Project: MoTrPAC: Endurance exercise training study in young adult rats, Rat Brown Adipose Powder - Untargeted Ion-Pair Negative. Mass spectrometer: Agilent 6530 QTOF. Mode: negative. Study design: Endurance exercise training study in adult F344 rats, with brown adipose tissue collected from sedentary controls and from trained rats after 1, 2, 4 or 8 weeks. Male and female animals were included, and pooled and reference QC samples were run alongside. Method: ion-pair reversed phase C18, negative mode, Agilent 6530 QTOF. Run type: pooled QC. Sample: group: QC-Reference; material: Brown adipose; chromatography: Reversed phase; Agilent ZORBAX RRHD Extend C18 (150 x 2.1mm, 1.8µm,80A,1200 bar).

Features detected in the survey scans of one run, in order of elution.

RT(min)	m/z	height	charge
15.88	651.079	3.6e3	1
15.88	390.310	3.4e3	-
15.88	665.094	2.7e3	-
15.88	433.333	2.6e3	-
15.88	906.012	2.2e3	1
15.88	495.301	2.1e3	-
15.90	1038.019	4.2e3	-
15.90	715.415	2.5e3	1
15.90	835.049	2.4e3	-
15.90	1160.945	1.8e3	-
15.91	387.252	5.5e3	1
15.91	953.042	4.0e3	-
15.91	627.365	3.2e3	-
15.91	954.255	2.7e3	-
15.93	390.227	5.8e3	-
15.93	491.323	2.3e3	-
15.95	905.198	6.0e3	1
15.95	990.175	5.5e3	1
15.95	552.351	5.4e3	1
15.95	1075.153	4.4e3	1
15.95	1160.132	3.2e3	-
15.95	574.333	2.7e3	-
15.96	562.313	4.1e3	1
15.96	562.358	4.0e3	1
15.96	828.611	2.0e3	1
15.98	1088.651	5.2e3	1
15.98	143.991	4.5e3	-
15.98	835.548	3.5e3	1
15.98	1173.627	2.9e3	1
15.98	543.304	2.0e3	-
16.00	441.250	1.8e3	-
16.01	355.265	6.3e3	1
16.01	508.341	5.6e3	1
16.01	568.361	3.5e3	-
16.01	834.532	3.5e3	-
16.01	752.331	3.3e3	1
16.01	749.358	2.9e3	1
16.01	848.548	2.6e3	-
16.01	820.520	1.8e3	1
16.03	523.328	3.3e3	1
16.03	558.331	2.5e3	-
16.05	863.575	7.4e3	1
16.05	837.310	1.9e3	1
16.06	293.249	3.6e3	-
16.06	501.241	2.6e3	-
16.06	504.217	2.6e3	-
16.06	434.170	2.5e3	-
16.06	1056.817	2.4e3	1
16.06	391.251	2.3e3	1
16.06	1051.518	2.2e3	1
16.06	945.576	2.2e3	-
16.06	923.865	2.2e3	1
16.08	618.432	6.0e3	1
16.08	811.678	4.5e3	1
16.08	507.191	2.5e3	-
16.08	697.463	1.8e3	-
16.10	549.343	6.4e3	1
16.10	425.188	5.7e3	1
16.10	608.393	2.5e3	1
16.11	612.342	7.1e3	1
16.11	611.368	5.1e3	-
16.11	634.320	2.3e3	-
16.11	528.474	1.8e3	-
16.15	559.471	7.5e3	1
16.18	732.454	3.7e3	1
16.18	669.460	3.4e3	-
16.18	460.186	2.6e3	-
16.18	889.588	2.2e3	1
16.18	685.519	2.0e3	-
16.18	854.627	1.8e3	1
16.20	889.723	7.5e3	1
16.20	611.543	4.0e3	1
16.20	533.207	3.5e3	1
16.20	752.468	3.2e3	1
16.20	717.505	2.8e3	-
16.20	939.740	2.5e3	1
16.20	613.528	2.5e3	1
16.20	749.493	1.9e3	-
16.20	720.477	1.9e3	-
16.20	971.727	1.8e3	1
16.21	530.232	4.8e3	1
16.21	536.181	2.3e3	-
16.21	381.173	2.2e3	-
16.21	949.880	2.2e3	1
16.21	535.411	2.2e3	-
16.21	424.189	2.1e3	-
16.21	886.609	2.1e3	1
16.21	1075.966	1.8e3	-
16.23	527.259	2.3e3	-
16.25	1066.933	1.8e3	-
16.26	684.345	2.4e3	-
16.28	599.368	7.6e3	1
16.28	634.270	6.1e3	1
16.28	546.316	2.0e3	-
16.30	719.247	6.4e3	1
16.30	804.225	5.6e3	1
16.30	889.203	3.9e3	1
16.30	974.181	3.9e3	1
16.30	481.124	3.2e3	1
16.30	1059.157	2.9e3	1
16.30	1144.135	2.6e3	1
16.31	990.989	2.1e3	-
16.33	1038.018	4.5e3	-
16.33	569.357	2.2e3	-
16.35	354.225	2.7e3	-
16.35	665.094	2.7e3	-
16.35	1039.231	2.6e3	-
16.35	418.299	2.4e3	-
16.35	954.254	2.0e3	-
16.36	1124.208	2.2e3	-
16.36	305.023	2.1e3	-
16.38	492.319	3.8e3	1
16.40	580.117	2.5e3	-
16.41	868.064	3.8e3	-
16.41	443.247	3.6e3	-
16.41	1122.996	3.2e3	1
16.41	506.242	3.0e3	1
16.43	596.392	3.6e3	1
16.43	444.315	3.3e3	-
16.43	600.370	2.6e3	-
16.43	468.287	2.0e3	-
16.43	489.179	1.9e3	-
16.45	386.326	3.4e3	-
16.45	357.280	2.5e3	-
16.45	869.275	2.0e3	-
16.45	684.346	1.8e3	-
16.46	467.286	3.4e3	-
16.46	861.504	2.3e3	1
16.50	821.033	2.8e3	-
16.51	417.322	2.6e3	-
16.51	352.247	2.5e3	-
16.51	906.011	2.2e3	-
16.51	910.995	2.2e3	-
16.53	354.227	2.9e3	-
16.53	351.252	2.9e3	-
16.53	736.056	2.5e3	-
16.55	390.000	2.6e3	-
16.56	494.327	2.6e3	-
16.58	865.594	1.9e3	-
16.60	459.327	4.1e3	-
16.60	748.486	3.4e3	1
16.60	571.373	2.9e3	1
16.60	716.460	2.0e3	1
16.61	460.330	2.1e3	1
16.63	736.525	2.0e3	-
16.65	572.312	3.2e3	1
16.65	852.543	1.8e3	-
16.65	748.575	1.8e3	-
16.73	729.594	2.3e3	-
16.76	544.280	5.1e3	-
16.76	415.323	2.6e3	-
16.80	333.280	3.8e3	1
16.80	590.392	2.1e3	1
16.81	1061.223	3.9e3	1
16.83	891.269	5.4e3	1
16.83	976.246	3.9e3	1
16.83	1146.199	3.5e3	1
16.83	633.362	2.8e3	1
16.83	545.282	2.2e3	-
16.85	365.267	2.6e3	-
16.85	368.241	2.5e3	-
16.85	886.599	2.3e3	-
16.85	792.521	2.0e3	-
16.88	369.300	2.6e3	-
16.91	484.277	4.2e3	1
16.91	613.384	4.0e3	-
16.91	662.352	3.9e3	1
16.91	747.331	2.4e3	1
16.91	610.408	2.2e3	1
16.93	626.548	2.5e3	-
16.93	793.535	1.9e3	-
16.94	867.595	2.0e3	-
17.01	359.295	2.5e3	-
17.03	463.289	5.7e3	1
17.03	453.220	4.5e3	1
17.03	983.817	3.7e3	1
17.03	462.202	2.6e3	-
17.04	465.176	6.2e3	1
17.04	613.559	4.1e3	1
17.04	671.521	3.6e3	1
17.04	674.495	2.8e3	1
17.06	1029.873	3.2e3	1
17.08	1012.863	2.7e3	1
17.09	564.345	2.6e3	1
17.09	792.523	2.5e3	-
17.11	615.534	5.0e3	1
17.11	593.551	4.6e3	1
17.11	572.312	4.4e3	1
17.13	1011.855	4.1e3	-
17.13	605.406	2.1e3	-
17.13	479.235	1.9e3	-
17.14	619.567	3.4e3	-
17.14	641.551	3.1e3	1
17.14	473.286	2.7e3	-
17.14	491.192	2.3e3	-
17.14	476.261	2.2e3	-
17.14	494.329	2.2e3	-
17.14	738.518	1.9e3	-
17.16	668.403	2.8e3	-
17.19	383.317	2.0e3	-
17.23	744.603	2.2e3	-
17.28	373.311	4.3e3	-
17.28	446.331	4.3e3	-
17.28	621.400	3.5e3	1
17.28	590.445	2.8e3	-
17.28	803.615	2.1e3	-
17.29	684.399	4.4e3	1
17.29	747.613	2.1e3	-
17.31	743.639	1.9e3	-
17.33	928.545	1.8e3	-
17.34	472.347	4.3e3	1
17.38	783.554	2.0e3	-
